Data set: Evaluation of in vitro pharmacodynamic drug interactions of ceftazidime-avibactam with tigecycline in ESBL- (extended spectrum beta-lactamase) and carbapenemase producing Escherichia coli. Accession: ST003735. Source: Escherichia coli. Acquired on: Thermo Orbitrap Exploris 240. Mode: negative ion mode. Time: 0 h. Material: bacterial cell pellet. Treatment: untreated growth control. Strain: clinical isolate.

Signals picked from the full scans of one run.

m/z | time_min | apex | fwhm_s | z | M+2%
443.186 | 1.84 | 2.5e5 | 5 | 1 | -
172.012 | 1.86 | 1.4e6 | 4 | - | -
365.014 | 1.86 | 1.1e6 | 5 | 1 | 10
270.937 | 1.86 | 8.6e5 | 4 | - | -
380.988 | 1.86 | 5.0e5 | 4 | - | -
79.957 | 1.86 | 4.9e5 | 4 | - | -
253.015 | 1.86 | 4.0e5 | 5 | - | -
186.079 | 1.86 | 3.5e5 | 3 | - | -
343.032 | 1.86 | 3.4e5 | 4 | - | -
157.052 | 1.86 | 3.1e5 | 5 | - | -
159.068 | 1.86 | 2.5e5 | 6 | - | -
225.090 | 1.86 | 2.4e5 | 2 | - | -
172.063 | 1.86 | 2.3e5 | 5 | - | -
136.863 | 1.86 | 2.2e5 | 6 | - | -
198.079 | 1.86 | 2.1e5 | 3 | - | -
184.063 | 1.86 | 2.0e5 | 4 | - | -
79.956 | 1.86 | 1.8e5 | 4 | - | -
200.094 | 1.86 | 1.7e5 | 5 | - | -
173.083 | 1.86 | 1.5e5 | 4 | - | -
210.079 | 1.86 | 1.5e5 | 2 | - | -
194.974 | 1.86 | 1.5e5 | 4 | - | -
169.052 | 1.86 | 1.5e5 | 3 | - | -
416.121 | 1.86 | 1.4e5 | 4 | 1 | -
183.068 | 1.86 | 1.3e5 | 6 | - | -
185.083 | 1.86 | 1.3e5 | 4 | - | -
152.986 | 1.87 | 3.5e5 | 5 | - | -
199.171 | 1.87 | 1.4e5 | 40 | - | -
268.989 | 1.87 | 1.4e5 | 4 | - | -
690.508 | 1.87 | 1.1e5 | 6 | - | -
526.223 | 1.88 | 2.5e5 | 9 | 1 | -
267.092 | 1.88 | 1.5e5 | 5 | - | -
375.055 | 1.88 | 1.4e5 | 2 | - | -
203.035 | 1.89 | 7.9e5 | 4 | 1 | -
512.207 | 1.89 | 6.4e5 | 9 | 1 | -
544.179 | 1.89 | 1.2e5 | 3 | - | -
132.868 | 1.90 | 9.8e5 | 29 | - | -
214.145 | 1.90 | 5.4e5 | 7 | 1 | -
134.865 | 1.90 | 4.9e5 | 43 | - | -
231.008 | 1.90 | 3.6e5 | 4 | - | -
134.866 | 1.90 | 2.8e5 | 46 | - | -
514.259 | 1.90 | 2.6e5 | 4 | 1 | -
255.990 | 1.90 | 1.8e5 | 3 | - | -
202.027 | 1.90 | 1.4e5 | 5 | - | -
61.988 | 1.91 | 2.1e6 | 2 | - | -
201.026 | 1.91 | 2.3e5 | 28 | - | -
179.002 | 1.92 | 2.6e5 | 4 | - | -
253.218 | 1.93 | 7.6e5 | 90 | 1 | -
164.036 | 1.93 | 3.0e5 | 4 | - | -
61.988 | 1.94 | 2.3e6 | 2 | - | -
176.002 | 1.94 | 9.6e5 | 4 | 1 | 4
342.240 | 1.94 | 8.7e5 | 7 | 1 | -
378.217 | 1.94 | 3.7e5 | 6 | 1 | 34
165.982 | 1.94 | 2.9e5 | 4 | - | -
405.236 | 1.95 | 2.7e5 | 7 | 1 | -
65.015 | 1.96 | 1.2e6 | 17 | - | -
171.068 | 1.96 | 2.9e5 | 3 | - | -
124.052 | 1.96 | 2.8e5 | 4 | - | -
107.036 | 1.96 | 2.7e5 | 3 | - | -
107.045 | 1.96 | 2.3e5 | 3 | - | -
145.052 | 1.96 | 2.3e5 | 3 | - | -
132.057 | 1.96 | 2.1e5 | 3 | - | -
186.079 | 1.96 | 2.0e5 | 3 | - | -
159.068 | 1.96 | 1.7e5 | 3 | - | -
120.057 | 1.96 | 1.5e5 | 3 | - | -
194.974 | 1.96 | 1.5e5 | 3 | - | -
203.940 | 1.96 | 1.3e5 | 7 | - | -
148.052 | 1.96 | 1.1e5 | 3 | - | -
200.129 | 1.97 | 1.3e5 | 9 | - | -
131.037 | 1.97 | 1.2e5 | 4 | - | -
354.204 | 1.98 | 1.7e5 | 20 | 1 | -
142.958 | 1.98 | 1.6e5 | 4 | - | -
181.018 | 1.98 | 1.4e5 | 5 | - | -
147.012 | 1.98 | 1.3e5 | 6 | - | -
390.181 | 1.99 | 1.7e5 | 14 | 1 | 28
194.997 | 1.99 | 1.6e5 | 4 | - | -
417.200 | 1.99 | 1.4e5 | 20 | 1 | -
119.976 | 2.00 | 7.3e5 | 4 | - | -
211.028 | 2.00 | 4.3e5 | 6 | - | -
232.925 | 2.00 | 1.1e5 | 30 | - | -
61.018 | 2.01 | 2.0e6 | 9 | - | -
141.017 | 2.01 | 1.1e6 | 19 | 1 | -
171.832 | 2.01 | 3.5e5 | 29 | - | -
204.914 | 2.01 | 3.4e5 | 4 | - | -
206.911 | 2.01 | 1.9e5 | 4 | - | -
180.924 | 2.01 | 1.6e5 | 33 | - | -
208.935 | 2.01 | 1.4e5 | 14 | - | -
317.092 | 2.02 | 9.6e5 | 5 | 1 | 4
148.008 | 2.02 | 2.4e5 | 4 | - | -
257.151 | 2.02 | 1.4e5 | 8 | - | -
145.052 | 2.03 | 2.0e5 | 4 | - | -
61.018 | 2.04 | 2.0e6 | 4 | - | -
167.837 | 2.04 | 1.0e6 | 8 | - | -
169.834 | 2.04 | 8.5e5 | 30 | - | -
173.829 | 2.04 | 1.5e5 | 29 | - | -
255.088 | 2.04 | 1.3e5 | 19 | - | -
329.153 | 2.04 | 1.3e5 | 12 | - | -
340.188 | 2.05 | 5.4e5 | 13 | - | -
376.165 | 2.05 | 4.4e5 | 12 | - | -
378.162 | 2.06 | 1.4e5 | 12 | 1 | -
167.837 | 2.07 | 8.4e5 | 9 | - | -
168.837 | 2.07 | 1.2e5 | 14 | - | -
127.001 | 2.07 | 1.2e5 | 74 | - | -
124.992 | 2.08 | 1.2e6 | 2 | - | -
403.184 | 2.08 | 2.9e5 | 13 | - | -
116.929 | 2.08 | 2.1e5 | 15 | - | -
195.034 | 2.13 | 1.2e5 | 7 | - | -
157.052 | 2.13 | 1.1e5 | 7 | - | -
217.043 | 2.14 | 1.4e5 | 6 | - | -
419.175 | 2.14 | 1.3e5 | 5 | 1 | -
271.130 | 2.14 | 1.1e5 | 7 | - | -
466.187 | 2.15 | 9.8e5 | 6 | 1 | 4
480.203 | 2.15 | 8.9e5 | 6 | 1 | 4
145.052 | 2.15 | 5.4e5 | 2 | - | -
107.045 | 2.15 | 4.7e5 | 3 | - | -
96.960 | 2.15 | 3.5e5 | 5 | - | -
130.041 | 2.15 | 3.4e5 | 3 | - | -
209.969 | 2.15 | 3.0e5 | 6 | - | -
272.972 | 2.15 | 2.8e5 | 4 | - | -
118.041 | 2.15 | 2.6e5 | 3 | - | -
157.052 | 2.15 | 2.6e5 | 2 | - | -
131.036 | 2.15 | 2.4e5 | 5 | - | -
65.999 | 2.15 | 2.2e5 | 4 | - | -
82.030 | 2.15 | 1.8e5 | 7 | - | -
122.036 | 2.15 | 1.7e5 | 7 | - | -
67.030 | 2.15 | 1.2e5 | 6 | - | -
288.946 | 2.15 | 1.2e5 | 4 | - | -
107.025 | 2.15 | 1.1e5 | 3 | - | -
172.063 | 2.15 | 1.1e5 | 4 | - | -
497.168 | 2.16 | 6.4e5 | 16 | 1 | 12
159.068 | 2.16 | 2.0e5 | 7 | - | -
171.068 | 2.16 | 1.9e5 | 4 | - | -
186.079 | 2.16 | 1.6e5 | 7 | - | -
248.080 | 2.17 | 1.4e6 | 14 | 2 | -
163.908 | 2.17 | 1.3e5 | 6 | - | -
249.078 | 2.17 | 1.3e5 | 13 | 2 | -
126.936 | 2.18 | 1.7e5 | 5 | - | -
165.023 | 2.19 | 1.1e5 | 6 | - | -
61.018 | 2.20 | 1.9e6 | 2 | - | -
126.953 | 2.20 | 5.8e5 | 2 | - | -
157.052 | 2.20 | 1.9e5 | 2 | - | -
171.068 | 2.20 | 1.8e5 | 4 | - | -
141.017 | 2.22 | 1.1e6 | 7 | - | -
61.018 | 2.23 | 2.0e6 | 4 | - | -
126.953 | 2.23 | 1.3e6 | 3 | - | -
169.018 | 2.24 | 3.1e5 | 6 | - | -
208.935 | 2.24 | 1.3e5 | 13 | - | -
115.040 | 2.25 | 6.0e5 | 6 | 1 | -
199.091 | 2.25 | 5.2e5 | 24 | - | -
136.863 | 2.25 | 2.0e5 | 7 | - | -
170.833 | 2.25 | 1.8e5 | 12 | - | -
378.162 | 2.25 | 1.4e5 | 12 | - | -
399.189 | 2.26 | 2.7e5 | 44 | - | -
156.997 | 2.26 | 2.1e5 | 4 | - | -
132.868 | 2.27 | 7.8e5 | 11 | - | -
121.030 | 2.27 | 1.3e5 | 32 | - | -
215.997 | 2.27 | 1.2e5 | 4 | - | -
146.966 | 2.28 | 2.6e5 | 14 | - | -
686.973 | 2.28 | 1.2e5 | 45 | - | -
134.047 | 2.29 | 1.7e6 | 4 | 1 | 9
83.025 | 2.29 | 1.6e6 | 7 | - | -
65.015 | 2.29 | 1.3e6 | 12 | - | -
109.041 | 2.29 | 7.6e5 | 3 | - | -
91.030 | 2.29 | 6.2e5 | 3 | - | -
107.036 | 2.29 | 5.6e5 | 3 | - | -
145.052 | 2.29 | 4.8e5 | 3 | - | -
124.052 | 2.29 | 4.5e5 | 3 | - | -
132.057 | 2.29 | 4.0e5 | 3 | - | -
92.026 | 2.29 | 3.0e5 | 3 | - | -
120.057 | 2.29 | 2.7e5 | 3 | - | -
157.052 | 2.29 | 2.7e5 | 3 | - | -
133.052 | 2.29 | 2.5e5 | 3 | - | -
159.068 | 2.29 | 2.2e5 | 3 | - | -
171.068 | 2.29 | 2.2e5 | 3 | - | -
147.068 | 2.29 | 2.0e5 | 4 | - | -
163.063 | 2.29 | 2.0e5 | 3 | - | -
131.037 | 2.29 | 1.9e5 | 6 | - | -
148.052 | 2.29 | 1.8e5 | 3 | - | -
105.046 | 2.29 | 1.7e5 | 3 | - | -
121.052 | 2.29 | 1.6e5 | 3 | - | -
123.057 | 2.29 | 1.5e5 | 3 | - | -
150.068 | 2.29 | 1.4e5 | 3 | - | -
138.067 | 2.29 | 1.3e5 | 11 | - | -
144.057 | 2.29 | 1.2e5 | 4 | - | -
96.057 | 2.29 | 1.1e5 | 6 | - | -
173.084 | 2.29 | 1.1e5 | 9 | - | -
356.172 | 2.31 | 2.0e5 | 13 | - | -
197.043 | 2.31 | 1.8e5 | 6 | - | -
231.946 | 2.31 | 1.4e5 | 8 | - | -
273.065 | 2.32 | 8.9e5 | 6 | 1 | 5
376.165 | 2.32 | 4.3e5 | 12 | - | -
403.184 | 2.33 | 4.0e5 | 11 | 1 | -
194.906 | 2.33 | 1.6e5 | 12 | - | -
261.135 | 2.33 | 1.2e5 | 10 | - | -
241.120 | 2.34 | 2.3e5 | 12 | - | -
141.017 | 2.36 | 1.1e6 | 9 | - | -
84.951 | 2.36 | 4.2e5 | 2 | - | -
131.072 | 2.36 | 2.8e5 | 26 | 1 | -
329.086 | 2.36 | 1.7e5 | 6 | - | -
483.152 | 2.36 | 1.5e5 | 17 | 1 | -
132.868 | 2.37 | 8.2e5 | 22 | - | -
302.066 | 2.37 | 4.8e5 | 5 | 1 | 29
136.863 | 2.37 | 1.8e5 | 4 | - | -
121.030 | 2.39 | 1.6e5 | 10 | - | -
167.932 | 2.40 | 3.7e5 | 4 | - | -
241.072 | 2.40 | 2.7e5 | 17 | 2 | -
169.929 | 2.40 | 1.1e5 | 4 | - | -
309.171 | 2.40 | 1.1e5 | 12 | - | -
350.052 | 2.41 | 2.3e5 | 7 | 1 | 31
137.037 | 2.41 | 1.5e5 | 6 | - | -
456.122 | 2.42 | 3.2e5 | 5 | 1 | 39
266.090 | 2.42 | 2.8e5 | 8 | 1 | -
312.095 | 2.42 | 1.6e5 | 8 | 1 | -
218.009 | 2.42 | 1.1e5 | 5 | - | -
326.111 | 2.43 | 7.8e5 | 8 | 1 | -
192.892 | 2.43 | 2.3e5 | 6 | - | -
204.872 | 2.43 | 2.0e5 | 6 | - | -
377.138 | 2.43 | 1.4e5 | 7 | 1 | 32
188.898 | 2.44 | 2.3e6 | 5 | - | -
190.895 | 2.44 | 1.5e6 | 6 | - | -
166.916 | 2.44 | 2.6e5 | 4 | - | -
368.981 | 2.44 | 2.5e5 | 4 | - | -
167.002 | 2.44 | 2.4e5 | 7 | - | -
185.577 | 2.44 | 1.4e5 | 13 | - | -
206.869 | 2.44 | 1.3e5 | 6 | - | -
366.984 | 2.45 | 2.6e5 | 4 | - | -
224.969 | 2.45 | 1.8e5 | 5 | - | -
168.913 | 2.45 | 1.7e5 | 4 | - | -
226.966 | 2.45 | 1.1e5 | 5 | - | -
424.150 | 2.46 | 1.2e6 | 8 | 1 | 29
65.015 | 2.46 | 1.1e6 | 19 | - | -
91.030 | 2.47 | 3.4e5 | 9 | - | -
107.045 | 2.47 | 2.9e5 | 3 | - | -
145.052 | 2.47 | 2.7e5 | 2 | - | -
132.057 | 2.47 | 2.7e5 | 2 | - | -
107.036 | 2.47 | 2.4e5 | 6 | - | -
171.068 | 2.47 | 1.9e5 | 4 | - | -
130.041 | 2.47 | 1.9e5 | 3 | - | -
157.052 | 2.47 | 1.8e5 | 2 | - | -
131.037 | 2.47 | 1.3e5 | 2 | - | -
118.041 | 2.47 | 1.3e5 | 7 | - | -
159.068 | 2.47 | 1.3e5 | 4 | - | -
148.052 | 2.47 | 1.2e5 | 3 | - | -
105.046 | 2.47 | 1.2e5 | 2 | - | -
136.052 | 2.47 | 1.1e5 | 2 | - | -
185.075 | 2.48 | 8.5e5 | 16 | - | -
458.134 | 2.48 | 1.9e5 | 6 | 1 | 29
239.935 | 2.49 | 3.1e5 | 4 | - | -
241.932 | 2.49 | 1.1e5 | 5 | - | -
61.018 | 2.50 | 2.0e6 | 5 | - | -
128.942 | 2.51 | 2.5e5 | 2 | - | -
61.018 | 2.52 | 2.1e6 | 4 | - | -
141.017 | 2.52 | 1.2e6 | 7 | - | -
171.832 | 2.52 | 1.7e5 | 5 | - | -
157.052 | 2.52 | 1.2e5 | 2 | - | -
135.031 | 2.53 | 7.4e5 | 15 | - | -
80.965 | 2.53 | 6.9e5 | 4 | - | -
290.973 | 2.53 | 1.5e5 | 4 | - | -
475.187 | 2.54 | 4.1e5 | 6 | 1 | -
218.970 | 2.54 | 3.1e5 | 6 | - | -
200.129 | 2.54 | 1.5e5 | 12 | - | -
509.172 | 2.54 | 1.5e5 | 4 | 1 | -
61.988 | 2.55 | 1.8e6 | 4 | - | -
191.997 | 2.55 | 6.1e5 | 6 | 1 | 4
185.577 | 2.55 | 1.5e5 | 6 | - | -
171.068 | 2.57 | 1.9e5 | 3 | - | -
157.052 | 2.57 | 1.2e5 | 3 | - | -
173.046 | 2.58 | 1.4e5 | 7 | - | -
136.863 | 2.59 | 2.0e5 | 13 | - | -
171.832 | 2.60 | 2.2e5 | 8 | - | -
185.577 | 2.60 | 1.4e5 | 3 | - | -
135.031 | 2.61 | 1.0e6 | 5 | - | -
187.007 | 2.61 | 3.2e5 | 6 | 1 | -
167.837 | 2.62 | 6.0e5 | 13 | - | -
169.834 | 2.62 | 5.6e5 | 13 | - | -
94.995 | 2.62 | 1.8e5 | 7 | - | -
170.833 | 2.64 | 1.9e5 | 10 | - | -
172.958 | 2.64 | 1.5e5 | 35 | - | -
208.935 | 2.64 | 1.1e5 | 30 | - | -
168.836 | 2.64 | 1.1e5 | 11 | - | -
136.863 | 2.65 | 1.7e5 | 3 | - | -
135.031 | 2.66 | 1.7e6 | 3 | - | -
202.109 | 2.67 | 1.6e5 | 9 | 1 | -
61.018 | 2.68 | 2.0e6 | 3 | - | -
164.986 | 2.68 | 2.8e5 | 2 | - | -
224.804 | 2.68 | 1.3e5 | 5 | - | -
121.030 | 2.69 | 4.5e5 | 4 | - | -
61.018 | 2.71 | 2.1e6 | 9 | - | -
136.863 | 2.71 | 1.9e5 | 6 | - | -
145.052 | 2.71 | 1.4e5 | 2 | - | -
376.165 | 2.72 | 8.8e5 | 11 | 1 | 30
227.093 | 2.72 | 1.7e5 | 16 | - | -
340.188 | 2.74 | 1.8e6 | 10 | 1 | 2
403.184 | 2.74 | 1.2e6 | 10 | 1 | 3
107.045 | 2.74 | 2.8e5 | 3 | - | -
132.057 | 2.74 | 2.7e5 | 3 | - | -
130.041 | 2.74 | 1.9e5 | 3 | - | -
131.037 | 2.74 | 1.4e5 | 3 | - | -
164.987 | 2.75 | 1.7e6 | 6 | 1 | 4
306.058 | 2.75 | 1.4e6 | 8 | 1 | 2
279.039 | 2.75 | 1.0e6 | 9 | - | -
115.004 | 2.75 | 4.5e5 | 5 | - | -
243.062 | 2.76 | 9.7e5 | 8 | 1 | -
121.030 | 2.76 | 7.3e5 | 9 | - | -
281.036 | 2.76 | 3.4e5 | 8 | 1 | -
229.039 | 2.77 | 1.4e6 | 7 | 1 | 5
192.083 | 2.77 | 1.0e6 | 16 | 2 | -
83.025 | 2.78 | 1.8e6 | 3 | - | -
65.015 | 2.78 | 1.7e6 | 2 | - | -
136.992 | 2.78 | 8.0e5 | 3 | - | -
109.041 | 2.78 | 7.3e5 | 3 | 1 | -
293.052 | 2.78 | 6.5e5 | 9 | 1 | -
107.036 | 2.78 | 6.4e5 | 3 | - | -
91.030 | 2.78 | 5.2e5 | 3 | - | -
145.052 | 2.78 | 4.9e5 | 3 | - | -
107.045 | 2.78 | 4.6e5 | 3 | - | -
68.014 | 2.78 | 4.1e5 | 2 | - | -
124.052 | 2.78 | 4.0e5 | 3 | - | -
132.057 | 2.78 | 3.9e5 | 3 | - | -
92.026 | 2.78 | 3.5e5 | 3 | - | -
309.026 | 2.78 | 3.2e5 | 9 | 1 | 9
120.057 | 2.78 | 3.0e5 | 3 | - | -
130.041 | 2.78 | 2.8e5 | 3 | - | -
220.009 | 2.78 | 2.8e5 | 11 | 1 | -
131.037 | 2.78 | 2.6e5 | 3 | - | -
133.052 | 2.78 | 2.4e5 | 3 | - | -
171.068 | 2.78 | 2.3e5 | 3 | - | -
186.079 | 2.78 | 2.3e5 | 3 | - | -
157.052 | 2.78 | 2.2e5 | 3 | - | -
118.041 | 2.78 | 2.1e5 | 3 | - | -
163.063 | 2.78 | 2.0e5 | 3 | - | -
148.052 | 2.78 | 1.9e5 | 3 | - | -
185.577 | 2.78 | 1.8e5 | 11 | - | -
65.999 | 2.78 | 1.8e5 | 3 | - | -
82.030 | 2.78 | 1.8e5 | 3 | - | -
159.068 | 2.78 | 1.8e5 | 3 | - | -
121.052 | 2.78 | 1.7e5 | 3 | - | -
136.052 | 2.78 | 1.7e5 | 3 | - | -
379.102 | 2.78 | 1.7e5 | 6 | - | -
134.036 | 2.78 | 1.6e5 | 3 | - | -
105.046 | 2.78 | 1.6e5 | 3 | - | -
122.036 | 2.78 | 1.6e5 | 3 | - | -
123.057 | 2.78 | 1.6e5 | 3 | - | -
232.930 | 2.78 | 1.5e5 | 9 | - | -
134.073 | 2.78 | 1.4e5 | 4 | - | -
110.036 | 2.78 | 1.4e5 | 3 | - | -
104.026 | 2.78 | 1.3e5 | 4 | - | -
150.068 | 2.78 | 1.3e5 | 3 | - | -
116.026 | 2.78 | 1.2e5 | 5 | - | -
198.079 | 2.78 | 1.2e5 | 3 | - | -
144.057 | 2.78 | 1.1e5 | 3 | - | -
97.041 | 2.78 | 1.1e5 | 3 | - | -
280.042 | 2.78 | 1.1e5 | 8 | - | -
172.063 | 2.78 | 1.1e5 | 5 | - | -
385.173 | 2.79 | 6.5e5 | 16 | 1 | 10
258.056 | 2.79 | 1.4e5 | 7 | - | -
169.018 | 2.80 | 3.1e5 | 6 | - | -
136.028 | 2.80 | 1.5e5 | 9 | - | -
192.990 | 2.80 | 1.2e5 | 11 | - | -
193.081 | 2.80 | 1.1e5 | 13 | - | -
217.034 | 2.81 | 1.8e5 | 11 | - | -
234.957 | 2.81 | 1.1e5 | 11 | - | -
381.062 | 2.81 | 1.1e5 | 6 | - | -
115.004 | 2.82 | 7.1e5 | 10 | - | -
129.020 | 2.82 | 5.2e5 | 6 | - | -
171.008 | 2.82 | 1.6e5 | 10 | - | -
314.209 | 2.83 | 3.0e5 | 9 | 1 | -
478.187 | 2.83 | 1.2e5 | 6 | 1 | -
61.018 | 2.84 | 2.1e6 | 5 | - | -
221.969 | 2.84 | 1.3e5 | 8 | - | -
377.205 | 2.84 | 1.2e5 | 9 | - | -
171.068 | 2.85 | 1.7e5 | 3 | - | -
71.014 | 2.86 | 2.5e5 | 14 | - | -
116.929 | 2.88 | 2.2e5 | 33 | - | -
206.997 | 2.90 | 1.5e5 | 13 | - | -
110.976 | 2.91 | 9.3e5 | 6 | - | -
132.868 | 2.91 | 7.6e5 | 6 | - | -
129.020 | 2.91 | 7.5e5 | 5 | - | -
167.837 | 2.92 | 5.9e5 | 4 | - | -
136.863 | 2.92 | 2.0e5 | 4 | - | -
155.010 | 2.92 | 1.4e5 | 6 | - | -
85.030 | 2.93 | 2.8e5 | 20 | - | -
185.577 | 2.93 | 2.0e5 | 9 | - | -
194.906 | 2.93 | 1.9e5 | 29 | - | -
171.832 | 2.94 | 2.6e5 | 11 | - | -
129.020 | 2.95 | 7.6e5 | 3 | 1 | -
65.015 | 2.97 | 9.6e5 | 14 | - | -
109.041 | 2.97 | 5.0e5 | 4 | - | -
91.030 | 2.97 | 3.5e5 | 6 | - | -
132.057 | 2.97 | 2.7e5 | 4 | - | -
201.026 | 2.97 | 1.9e5 | 58 | - | -
118.041 | 2.97 | 1.6e5 | 4 | - | -
131.037 | 2.97 | 1.5e5 | 4 | - | -
82.030 | 2.97 | 1.2e5 | 7 | - | -
105.046 | 2.97 | 1.1e5 | 4 | - | -
172.098 | 2.98 | 2.0e5 | 9 | - | -
185.577 | 2.98 | 1.7e5 | 3 | - | -
141.017 | 2.99 | 1.2e6 | 11 | - | -
203.940 | 2.99 | 2.1e5 | 4 | - | -
171.068 | 2.99 | 1.9e5 | 6 | - | -
136.863 | 2.99 | 1.7e5 | 4 | - | -
